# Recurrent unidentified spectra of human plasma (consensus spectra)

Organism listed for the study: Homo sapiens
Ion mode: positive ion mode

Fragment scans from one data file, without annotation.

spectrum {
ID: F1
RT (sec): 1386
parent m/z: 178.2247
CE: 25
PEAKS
55.934 2627
109.969 991
114.971 9999
119.085 1133
127.980 3044
132.959 1522
137.988 2208
145.990 2573
155.975 2734
172.952 3130
}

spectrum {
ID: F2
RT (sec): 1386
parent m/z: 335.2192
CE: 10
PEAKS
335.219 9999
}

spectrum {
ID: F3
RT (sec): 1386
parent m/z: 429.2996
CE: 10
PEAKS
215.178 50
319.190 63
385.310 90
398.761 99
399.263 75
411.288 52
429.299 9999
}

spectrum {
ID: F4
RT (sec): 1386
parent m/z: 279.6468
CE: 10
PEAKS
104.107 2077
149.023 819
184.073 428
240.100 9999
241.103 459
261.222 207
271.143 529
}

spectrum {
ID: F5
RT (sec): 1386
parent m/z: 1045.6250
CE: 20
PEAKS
104.104 9457
184.071 4941
502.328 2912
520.338 4228
521.342 6240
522.344 9452
523.347 9999
524.349 6503
526.325 2524
544.338 5922
}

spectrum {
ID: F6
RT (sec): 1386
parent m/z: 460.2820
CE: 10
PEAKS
263.237 80
287.237 96
417.240 133
442.325 82
460.282 9999
}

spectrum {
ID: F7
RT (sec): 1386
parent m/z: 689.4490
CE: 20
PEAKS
184.074 1399
373.188 3796
374.191 333
389.200 216
390.202 405
391.199 9999
392.202 805
414.215 1794
689.449 1987
}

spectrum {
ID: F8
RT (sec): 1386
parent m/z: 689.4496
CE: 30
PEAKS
184.074 2315
189.006 699
201.042 429
372.192 409
373.188 4248
374.191 440
389.182 2021
391.199 9999
392.202 939
414.215 1521
}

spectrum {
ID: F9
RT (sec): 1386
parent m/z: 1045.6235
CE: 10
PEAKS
104.106 1385
502.328 2070
520.338 2447
521.342 1252
522.344 1564
523.347 1484
526.328 1916
542.321 978
543.325 1125
544.339 9999
}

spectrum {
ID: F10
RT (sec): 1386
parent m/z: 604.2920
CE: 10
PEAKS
104.107 545
558.286 200
587.416 144
604.292 9999
}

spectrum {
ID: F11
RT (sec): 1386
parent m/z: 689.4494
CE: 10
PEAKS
184.073 292
372.156 86
373.188 333
391.199 885
414.215 190
689.450 9999
}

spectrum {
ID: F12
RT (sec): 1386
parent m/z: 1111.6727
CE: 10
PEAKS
104.107 2497
544.339 7245
545.343 629
566.321 675
567.325 782
568.339 7118
569.343 626
647.439 1355
671.440 1095
1111.670 9999
}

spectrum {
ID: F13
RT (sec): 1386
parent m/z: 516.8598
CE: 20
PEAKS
104.107 9999
133.086 929
184.073 1335
359.206 1334
393.193 958
455.186 705
457.232 4128
458.236 818
473.197 2534
499.362 756
}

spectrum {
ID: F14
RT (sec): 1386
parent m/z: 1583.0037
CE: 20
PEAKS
86.097 366
104.108 7045
184.074 2489
502.330 507
520.340 9999
521.343 1200
544.340 4040
545.344 550
}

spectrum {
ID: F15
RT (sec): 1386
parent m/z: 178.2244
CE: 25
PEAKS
114.972 1996
119.086 660
127.980 1244
132.959 529
136.931 1027
145.990 1199
154.942 2258
155.000 3254
155.975 1034
172.952 9999
}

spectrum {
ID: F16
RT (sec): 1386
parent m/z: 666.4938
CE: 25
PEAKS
184.074 2556
277.216 5361
294.243 1847
295.227 9999
336.253 2307
351.184 2658
354.264 5663
369.195 3530
648.484 1006
666.494 7558
}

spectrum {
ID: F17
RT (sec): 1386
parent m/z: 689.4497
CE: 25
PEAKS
184.074 1255
372.192 233
373.189 4040
374.191 314
389.181 723
390.203 357
391.199 9999
392.202 906
414.215 1855
415.218 202
}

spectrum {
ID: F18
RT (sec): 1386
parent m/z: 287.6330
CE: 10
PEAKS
104.106 3256
184.073 5403
239.083 204
240.099 9999
241.102 712
251.116 446
271.128 910
278.124 2015
279.129 1468
}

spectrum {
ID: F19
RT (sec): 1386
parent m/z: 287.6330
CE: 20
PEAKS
67.054 820
81.069 1081
86.096 942
95.085 925
104.106 2096
184.073 6576
240.099 9999
241.103 722
256.003 1433
279.130 823
}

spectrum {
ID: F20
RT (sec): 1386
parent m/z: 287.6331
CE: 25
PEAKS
67.053 1633
81.069 2065
86.096 2441
95.085 1717
104.106 2333
181.025 1084
184.073 8280
240.099 9999
252.956 908
256.003 4643
}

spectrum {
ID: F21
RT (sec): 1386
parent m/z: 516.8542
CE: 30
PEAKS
71.084 1368
85.099 1361
86.095 1839
89.058 5190
104.105 9999
121.063 1764
133.084 4274
165.089 2472
184.072 6869
457.232 1655
}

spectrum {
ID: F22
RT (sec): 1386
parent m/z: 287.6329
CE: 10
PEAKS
81.070 259
95.086 242
104.107 4318
184.073 6269
185.077 279
240.099 9999
241.103 646
251.116 264
278.124 1163
279.130 796
}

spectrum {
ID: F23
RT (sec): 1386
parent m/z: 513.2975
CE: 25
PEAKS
86.096 511
104.107 9999
240.100 260
311.258 392
468.362 1083
476.313 635
483.761 472
513.298 528
}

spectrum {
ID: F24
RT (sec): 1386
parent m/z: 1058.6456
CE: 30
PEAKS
60.076 254
86.091 490
104.102 9999
105.105 373
184.069 357
198.085 239
502.326 229
539.311 494
539.812 228
}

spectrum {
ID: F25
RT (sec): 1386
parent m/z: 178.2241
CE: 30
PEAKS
55.935 1396
114.972 1965
119.085 1023
127.980 1119
132.958 1120
145.990 1354
153.992 920
154.941 2204
155.000 2412
172.952 9999
}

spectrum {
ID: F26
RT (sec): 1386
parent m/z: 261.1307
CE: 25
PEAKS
237.956 87
261.131 9999
}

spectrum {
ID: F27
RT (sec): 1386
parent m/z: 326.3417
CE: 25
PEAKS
74.061 7526
89.061 9999
116.055 9149
133.089 5195
}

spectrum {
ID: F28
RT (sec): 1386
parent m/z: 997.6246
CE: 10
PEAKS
104.107 1263
184.073 217
478.329 2480
520.339 9999
521.343 1003
581.429 415
623.440 275
}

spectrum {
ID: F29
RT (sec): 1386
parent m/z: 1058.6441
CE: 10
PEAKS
104.102 7890
105.105 276
534.352 169
798.977 251
1058.644 9999
}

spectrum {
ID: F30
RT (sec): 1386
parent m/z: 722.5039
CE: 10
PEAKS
133.083 52
146.979 174
575.504 51
597.484 367
598.487 212
705.477 470
706.480 87
722.494 9999
}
